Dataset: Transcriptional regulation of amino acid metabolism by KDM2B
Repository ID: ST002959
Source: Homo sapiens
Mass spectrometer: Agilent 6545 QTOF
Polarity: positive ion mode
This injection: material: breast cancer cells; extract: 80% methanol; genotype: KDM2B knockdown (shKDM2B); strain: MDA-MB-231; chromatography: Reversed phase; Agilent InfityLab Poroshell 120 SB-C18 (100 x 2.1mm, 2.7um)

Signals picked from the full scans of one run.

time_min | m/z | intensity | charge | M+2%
5.87 | 166.985 | 3.9e5 | - | -
5.87 | 103.131 | 1.5e5 | - | -
5.88 | 246.169 | 6.4e5 | - | -
5.88 | 524.957 | 1.7e5 | 3 | -
5.89 | 160.133 | 6.9e5 | - | -
5.89 | 155.070 | 1.5e5 | - | -
5.90 | 129.091 | 7.4e5 | - | -
5.90 | 218.138 | 2.6e5 | - | -
5.90 | 330.165 | 1.8e5 | - | -
5.90 | 120.065 | 1.7e5 | - | -
5.92 | 247.074 | 6.4e5 | - | -
5.92 | 190.107 | 2.0e5 | - | -
5.93 | 274.128 | 1.6e5 | - | -
5.95 | 217.097 | 7.8e5 | - | -
5.95 | 302.159 | 2.5e5 | 1 | -
5.95 | 181.038 | 1.7e5 | - | -
5.95 | 248.033 | 1.6e5 | - | -
5.96 | 470.617 | 2.0e5 | 3 | -
5.96 | 601.334 | 1.7e5 | 1 | 10
5.96 | 226.107 | 1.5e5 | - | -
5.99 | 265.154 | 1.8e5 | - | -
5.99 | 527.179 | 1.6e5 | 1 | -
6.00 | 143.107 | 2.3e5 | - | -
6.00 | 457.253 | 2.2e5 | 2 | -
6.01 | 152.070 | 1.8e5 | - | -
6.02 | 94.042 | 2.0e5 | - | -
6.04 | 225.123 | 7.5e5 | 1 | -
6.04 | 95.050 | 1.7e5 | - | -
6.04 | 168.980 | 1.6e5 | - | -
6.05 | 697.994 | 2.6e5 | 3 | -
6.06 | 644.335 | 2.7e5 | 1 | 10
6.08 | 292.175 | 3.3e5 | - | -
6.10 | 103.087 | 4.7e5 | - | -
6.10 | 264.144 | 3.0e5 | 1 | -
6.12 | 424.171 | 6.2e5 | 1 | 4
6.12 | 194.007 | 2.5e5 | - | -
6.13 | 533.779 | 8.8e5 | 2 | -
6.13 | 338.170 | 4.5e5 | 1 | -
6.13 | 247.074 | 3.1e5 | - | -
6.13 | 307.131 | 1.6e5 | - | -
